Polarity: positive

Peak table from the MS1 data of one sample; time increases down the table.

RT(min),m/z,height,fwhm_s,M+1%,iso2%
14.26,284.915,2.4e1,8,-,-
14.26,113.967,1.4e1,17,-,-
14.26,566.577,1.2e1,3,-,-
14.26,526.432,1.0e1,3,-,-
14.27,241.891,2.1e1,10,-,-
14.27,839.507,2.9e1,4,-,-
14.27,895.430,1.8e1,9,-,-
14.27,101.010,1.4e1,5,-,-
14.28,186.980,2.7e1,4,-,-
14.28,158.963,1.6e1,2,-,-
14.28,256.921,1.5e1,5,-,-
14.28,594.610,1.2e1,8,-,-
14.30,570.473,2.0e1,4,-,-
14.30,550.551,1.1e1,4,-,-
14.30,101.510,1.0e1,6,-,-
14.31,243.891,5.1e1,14,-,-
14.31,672.434,3.5e1,3,-,-
14.31,317.215,1.9e1,4,-,-
14.31,167.112,9.1e0,4,-,-
14.32,581.403,3.6e1,4,-,-
14.32,636.661,1.2e1,3,-,-
14.32,115.969,2.7e1,40,-,-
14.32,101.073,2.7e1,6,-,-
14.32,457.353,9.6e0,3,-,-
14.33,452.422,1.6e1,5,-,-
14.33,144.989,1.4e1,3,-,-
14.33,114.018,1.1e1,13,-,-
14.34,895.422,1.6e1,10,-,-
14.35,117.965,1.4e1,19,-,-
14.35,338.349,9.2e0,2,-,-
14.37,624.658,1.3e1,4,-,-
14.37,480.464,9.1e0,4,-,-
14.37,622.611,9.1e0,5,-,-
14.38,258.902,1.1e1,6,-,-
14.38,579.564,9.1e0,4,-,-
14.38,165.993,2.0e1,16,-,-
14.38,244.885,1.0e1,5,-,-
14.38,224.998,9.1e0,4,-,-
14.39,114.022,1.2e1,4,-,-
14.40,158.973,1.7e1,3,-,-
14.40,588.565,1.1e1,2,-,-
14.41,284.918,2.2e1,6,-,-
14.41,182.198,1.2e1,3,-,-
14.43,636.649,1.6e1,7,-,-
14.43,538.538,9.8e0,10,-,-
14.44,839.523,2.5e1,4,-,-
14.44,142.997,2.1e1,6,-,-
14.44,311.262,9.1e0,5,-,-
14.44,352.320,9.1e0,4,-,-
14.45,378.362,1.1e1,6,-,-
14.46,141.986,4.9e1,6,-,-
14.46,338.353,1.1e1,4,-,-
14.46,650.655,1.1e1,5,-,-
14.46,282.912,1.1e1,5,-,-
14.46,632.609,1.0e1,4,-,-
14.47,604.575,1.2e1,6,-,-
14.47,256.916,1.1e1,7,-,-
14.48,620.627,1.3e1,6,-,-
14.48,380.347,1.0e1,6,-,-
14.48,468.471,9.1e0,5,-,-
14.49,634.621,1.2e1,6,-,-
14.49,536.535,1.2e1,4,-,-
14.49,478.448,1.2e1,8,-,-
14.49,114.017,1.1e1,10,-,-
14.49,422.374,1.1e1,6,-,-
14.50,145.958,2.5e1,18,-,-
14.50,117.961,1.0e1,8,-,-
14.50,534.509,1.0e1,7,-,-
14.50,445.330,9.1e0,5,-,-
14.51,530.473,1.0e1,4,-,-
14.51,453.800,9.1e0,5,-,-
14.51,442.458,9.1e0,4,-,-
14.52,142.992,1.7e1,3,-,-
14.52,578.551,1.2e1,5,-,-
14.52,480.460,1.1e1,4,-,-
14.52,574.524,1.0e1,4,-,-
14.54,245.887,3.4e1,16,-,-
14.54,466.442,1.7e1,6,-,-
14.54,596.604,1.4e1,6,-,-
14.54,564.574,1.3e1,8,-,-
14.54,608.618,1.1e1,5,-,-
14.55,223.997,3.1e1,8,-,-
14.55,594.600,9.0e0,5,-,-
14.56,284.915,3.1e1,7,-,-
14.56,618.614,1.2e1,6,-,-
14.57,895.411,1.6e1,8,-,-
14.58,606.607,1.7e1,9,-,-
14.59,144.985,2.1e1,13,-,-
14.59,532.496,1.0e1,5,-,-
14.60,538.546,2.3e1,3,-,-
14.60,482.475,1.0e1,6,-,-
14.60,284.921,2.5e1,4,-,-
14.60,110.023,1.6e1,4,-,-
14.60,113.969,1.3e1,6,-,-
14.61,182.964,3.8e1,3,-,-
14.61,182.194,1.2e1,4,-,-
14.61,483.269,9.1e0,6,-,-
14.62,117.966,1.5e1,4,-,-
14.62,568.591,1.3e1,7,-,-
14.63,100.015,1.9e1,5,-,-
14.63,142.991,1.9e1,4,-,-
14.63,270.102,1.8e1,9,-,-
14.63,156.995,1.3e1,8,-,-
14.63,286.918,1.1e1,8,-,-
14.63,183.965,9.1e0,4,-,-
14.64,608.599,1.3e1,4,-,-
14.64,532.484,1.2e1,7,-,-
14.64,692.688,9.0e0,4,-,-
14.64,584.494,8.7e0,7,-,-
14.65,115.967,1.9e1,3,-,-
14.65,313.914,1.3e1,7,-,-
14.65,138.985,1.3e1,3,-,-
14.65,538.534,1.2e1,4,-,-
14.65,927.271,8.1e0,5,-,-
14.65,241.890,2.4e1,11,-,-
14.65,466.273,2.1e1,11,-,-
14.65,616.409,1.2e1,4,-,-
14.65,590.564,1.1e1,4,-,-
14.65,588.543,9.1e0,4,-,-
14.66,552.546,1.6e1,6,-,-
14.66,606.598,1.5e1,4,-,-
14.66,536.517,1.0e1,4,-,-
14.67,654.346,2.1e1,3,-,-
14.67,562.530,1.2e1,5,-,-
14.67,478.451,9.1e0,3,-,-
14.68,550.541,1.5e1,6,-,-
14.68,182.196,1.5e1,5,-,-
14.68,497.302,1.0e1,5,-,-
14.69,256.915,1.7e1,7,-,-
14.69,633.422,1.6e1,3,-,-
14.69,636.641,1.3e1,6,-,-
14.69,498.507,1.0e1,4,-,-
14.69,504.469,9.3e0,4,-,-
14.70,539.193,2.6e1,6,-,-
14.70,505.258,2.4e1,8,29,-
14.70,839.522,2.1e1,5,-,-
14.70,580.588,1.5e1,3,-,-
14.70,380.347,1.3e1,3,-,-
14.70,312.268,1.2e1,5,-,-
14.70,117.961,1.1e1,4,-,-
14.70,422.367,1.0e1,6,-,-
14.71,726.490,2.1e1,5,-,-
14.71,311.266,2.0e1,4,-,-
14.71,605.594,1.5e1,4,-,-
14.71,610.628,1.5e1,6,-,-
14.71,600.422,1.4e1,3,-,-
14.71,100.011,1.9e1,4,-,-
14.71,526.539,1.4e1,8,-,-
14.71,271.098,1.2e1,4,-,-
14.71,313.912,1.1e1,5,-,-
14.71,658.498,9.1e0,4,-,-
14.72,529.399,3.2e1,11,-,-
14.72,554.572,1.6e1,5,-,-
14.72,165.996,1.5e1,5,-,-
14.73,284.916,3.6e1,9,-,-
14.73,241.892,1.9e1,6,-,-
14.73,270.104,1.7e1,7,-,-
14.73,582.589,1.4e1,5,-,-
14.73,338.341,1.2e1,2,-,-
14.73,560.521,1.1e1,4,-,-
14.74,496.498,1.8e1,5,-,-
14.74,548.522,1.6e1,7,-,-
14.74,578.568,1.3e1,4,-,-
14.74,535.512,9.1e0,3,-,-
14.75,145.957,3.1e1,4,-,-
14.75,506.472,1.5e1,7,-,-
14.75,102.094,9.0e0,4,-,-
14.76,594.615,1.9e1,7,-,-
14.76,731.440,2.6e1,11,66,-
14.76,580.587,2.1e1,6,-,-
14.77,673.436,2.7e1,4,-,-
14.77,383.188,2.0e1,3,-,-
14.77,578.562,1.5e1,3,-,-
14.77,113.966,1.2e1,5,-,-
14.77,625.651,1.1e1,5,-,-
14.77,114.015,9.1e0,21,-,-
14.78,726.477,3.2e1,4,66,-
14.78,568.583,1.3e1,3,-,-
14.78,662.650,1.1e1,4,-,-
14.78,492.462,1.1e1,4,-,-
14.79,311.265,1.8e1,4,-,-
14.79,138.985,1.3e1,5,-,-
14.79,401.299,1.1e1,8,-,-
14.79,530.381,9.0e0,4,-,-
14.79,647.614,8.6e0,5,-,-
14.80,482.484,2.0e1,4,-,-
14.80,256.921,1.5e1,5,-,-
14.80,895.441,1.3e1,3,-,-
14.81,284.922,3.0e1,8,-,-
14.82,609.625,1.1e1,5,-,-
14.82,606.604,1.8e1,5,-,-
14.82,470.471,1.1e1,10,-,-
14.82,146.983,1.1e1,7,-,-
14.83,508.496,2.3e1,4,-,-
14.83,448.253,1.1e1,4,-,-
14.83,690.694,8.8e0,5,-,-
14.84,839.505,2.2e1,3,-,-
14.85,494.477,1.8e1,5,-,-
14.85,520.485,1.7e1,4,-,-
14.85,454.453,1.5e1,5,-,-
14.85,607.617,1.2e1,7,-,-
14.85,535.517,1.2e1,4,-,-
14.85,652.681,9.4e0,7,-,-
14.86,630.596,1.8e1,4,-,-
14.87,223.995,3.0e1,6,-,-
14.87,453.791,1.4e1,11,-,-
14.87,539.197,1.2e1,3,-,-
14.87,663.690,1.0e1,4,-,-
14.88,182.970,4.4e1,14,-,-
14.88,496.490,2.0e1,5,-,-
14.88,564.551,2.0e1,8,-,-
14.88,546.513,1.7e1,4,-,-
14.88,157.000,1.2e1,6,-,-
14.89,492.454,1.8e1,5,-,-
14.89,480.458,1.7e1,8,-,-
14.89,532.499,1.6e1,4,-,-
14.89,509.481,1.1e1,4,-,-
14.89,614.567,1.1e1,6,-,-
14.89,246.881,9.1e0,3,-,-
14.90,534.510,2.2e1,8,-,-
14.90,467.280,2.2e1,5,-,-
14.90,538.540,2.1e1,12,-,-
14.90,484.490,1.5e1,6,-,-
14.91,165.998,2.6e1,6,-,-
14.91,538.531,2.6e1,6,-,-
14.91,554.572,1.6e1,6,-,-
14.91,650.658,1.3e1,6,-,-
14.91,605.595,1.3e1,4,-,-
14.91,154.975,1.2e1,5,-,-
14.92,165.994,2.3e1,12,-,-
14.92,594.598,2.2e1,3,-,-
14.92,610.624,2.0e1,5,-,-
14.92,496.481,1.9e1,5,-,-
14.92,449.264,1.4e1,7,-,-
14.92,567.585,1.0e1,3,-,-
14.92,137.967,9.5e0,5,-,-
14.93,536.529,2.2e1,8,-,-
14.93,494.492,1.9e1,5,69,-
14.93,504.454,1.1e1,7,-,-
14.93,652.667,1.0e1,5,-,-
14.93,241.889,2.9e1,14,-,-
14.93,582.600,2.0e1,6,56,-
14.93,560.527,1.8e1,5,-,-
14.93,556.586,1.3e1,7,-,-
14.93,450.329,1.2e1,3,-,-
14.93,497.507,9.8e0,4,-,-
14.94,115.968,3.9e1,10,-,-
14.94,592.582,2.4e1,9,-,-
14.94,620.615,2.3e1,11,-,-
14.94,658.632,1.7e1,8,-,-
14.94,100.959,1.4e1,12,-,-
14.94,591.565,1.4e1,5,-,-
14.95,284.919,4.3e1,5,-,-
14.95,113.965,1.7e1,7,-,-
14.95,633.606,1.6e1,5,-,-
14.95,338.348,1.4e1,6,-,-
14.96,508.487,2.7e1,13,-,-
14.96,618.600,2.6e1,10,-,-
14.96,256.917,1.4e1,5,-,-
14.96,528.544,1.3e1,5,-,-
14.96,647.472,1.1e1,2,-,-
14.97,470.478,1.6e1,5,-,-
14.97,484.502,1.1e1,6,-,-
14.97,615.403,9.8e0,7,-,-
14.97,651.659,8.8e0,6,-,-
14.98,550.534,2.7e1,4,-,-
14.98,580.585,2.6e1,11,-,-
14.98,302.983,2.3e1,6,-,-
14.98,554.564,2.1e1,5,-,-
14.98,715.200,1.1e1,7,-,-
14.98,688.682,1.0e1,4,-,-
14.98,646.635,2.0e1,5,-,-
14.98,492.461,1.5e1,5,-,-
14.98,638.658,1.2e1,6,-,-
14.98,102.127,1.0e1,7,-,-
14.98,246.887,1.0e1,11,-,-
14.99,467.286,3.1e1,5,-,-
14.99,337.174,2.9e1,3,-,-
14.99,535.506,1.4e1,6,-,-
14.99,664.666,1.3e1,4,-,-
14.99,188.985,1.2e1,9,-,-
14.99,676.672,1.1e1,8,-,-
15.00,182.968,5.2e1,10,-,-
15.00,576.555,2.8e1,5,-,-
15.00,449.275,2.0e1,6,-,-
15.00,451.797,1.1e1,2,-,-
15.01,485.290,2.7e1,14,-,-
15.01,526.541,2.2e1,6,-,-
15.01,568.586,2.0e1,4,40,-
15.01,504.463,1.5e1,11,-,-
15.01,641.126,9.9e0,5,-,-
15.02,522.513,2.7e1,4,-,-
15.02,138.984,2.6e1,10,-,-
15.02,146.986,1.7e1,5,-,-
15.02,102.132,1.2e1,7,-,-
15.03,314.281,2.9e1,5,-,-
15.03,618.611,2.5e1,3,-,-
15.03,594.597,2.4e1,5,-,-
15.03,608.606,2.3e1,6,-,-
15.03,595.609,1.8e1,7,-,-
15.03,507.486,1.4e1,10,-,-
15.03,401.291,1.3e1,4,-,-
15.03,657.611,1.2e1,3,-,-
15.03,518.451,1.0e1,4,-,-
15.04,453.795,2.6e1,9,-,-
15.04,687.171,1.4e1,5,-,-
15.04,607.616,1.4e1,8,-,-
15.04,558.512,1.2e1,6,-,-
15.04,336.326,1.1e1,8,-,-
15.04,112.086,1.1e1,6,-,-
15.04,521.475,1.1e1,4,-,-
15.04,101.075,4.8e1,5,-,-
15.04,245.886,4.4e1,11,-,-
15.04,506.472,2.1e1,8,-,-
15.04,100.959,1.6e1,3,-,-
15.04,484.481,1.5e1,7,-,-
15.04,839.523,1.5e1,6,-,-
15.04,302.907,1.3e1,4,-,-
15.04,137.972,1.2e1,7,-,-
15.04,125.975,1.2e1,5,-,-
15.04,656.617,1.1e1,5,-,-
15.05,223.993,3.8e1,6,-,-
15.05,536.524,3.5e1,8,-,-
15.05,313.907,2.2e1,4,-,-
15.06,552.558,3.1e1,7,-,-
15.06,578.559,2.8e1,4,-,-
15.06,449.268,2.8e1,6,-,-
15.06,562.539,2.6e1,13,-,-
15.06,644.620,1.8e1,4,-,-
15.06,580.226,1.5e1,5,-,-
15.06,688.673,1.4e1,6,-,-
15.06,593.573,1.3e1,8,-,-
15.06,542.558,1.3e1,4,-,-
15.06,399.303,9.8e0,5,-,-
15.07,302.988,2.9e1,8,-,-
15.07,548.530,2.7e1,8,-,-
15.07,574.542,2.1e1,7,-,-
15.07,282.289,2.0e1,3,-,-
15.07,535.517,1.9e1,6,-,-
15.07,577.557,1.6e1,6,-,-
15.07,677.681,8.8e0,5,-,-
15.08,510.511,3.2e1,10,-,-
15.08,608.619,2.8e1,6,-,-
15.08,520.489,2.7e1,11,-,-
15.08,594.608,2.5e1,4,-,-
15.08,113.970,2.0e1,10,-,-
15.08,658.630,1.8e1,7,-,-
15.08,638.627,1.5e1,5,-,-
15.08,647.630,1.5e1,4,-,-
15.08,304.983,1.5e1,4,-,-
15.08,113.519,1.3e1,7,-,-
15.08,137.968,1.3e1,5,-,-
15.08,102.509,1.1e1,7,-,-
15.08,621.632,1.1e1,4,-,-
15.09,284.919,5.2e1,4,-,-
15.09,145.959,3.9e1,4,-,-
15.09,256.921,2.6e1,12,-,-
15.09,156.995,2.1e1,18,-,-
15.09,610.635,1.8e1,6,-,-
15.09,357.265,1.5e1,7,-,-
15.09,687.141,1.4e1,5,-,-
15.09,571.492,1.2e1,14,-,-
15.09,188.984,1.1e1,3,-,-
15.09,287.912,8.8e0,4,-,-
15.09,485.296,3.2e1,11,-,-
15.09,560.523,3.1e1,10,-,-
15.09,648.647,2.3e1,6,-,-
15.09,554.571,2.3e1,6,-,-
15.09,167.995,1.5e1,6,-,-
15.09,154.975,1.1e1,3,-,-
15.09,645.616,1.0e1,5,-,-
15.09,454.435,1.0e1,3,-,-
15.09,483.482,9.1e0,3,-,-
15.10,650.660,2.0e1,5,-,-
15.10,582.596,1.8e1,5,-,-
15.10,605.587,1.7e1,4,-,-
15.10,456.466,1.5e1,5,-,-
15.10,715.206,1.2e1,4,-,-
15.10,603.552,1.0e1,3,-,-
15.11,101.509,3.5e1,12,-,-
15.11,117.965,3.2e1,15,-,-
15.11,512.526,2.9e1,12,-,-
15.11,596.621,2.3e1,5,-,-
15.11,494.470,2.2e1,3,-,-
15.11,498.506,2.2e1,11,-,-
15.11,140.962,2.1e1,6,-,-
15.11,533.502,2.0e1,4,-,-
15.11,530.487,1.5e1,6,-,-
15.11,124.969,1.3e1,6,-,-
15.11,680.727,1.0e1,8,-,-
15.11,147.962,9.7e0,7,-,-
15.12,580.578,2.8e1,6,-,-
15.12,594.597,2.6e1,3,-,-
15.12,549.527,1.8e1,5,-,-
15.12,456.458,1.1e1,4,-,-
15.13,496.491,3.0e1,9,-,-
15.13,692.714,1.1e1,6,-,-
15.13,246.883,9.1e0,5,-,-
15.14,620.620,3.2e1,7,-,-
15.14,580.201,1.8e1,8,-,-
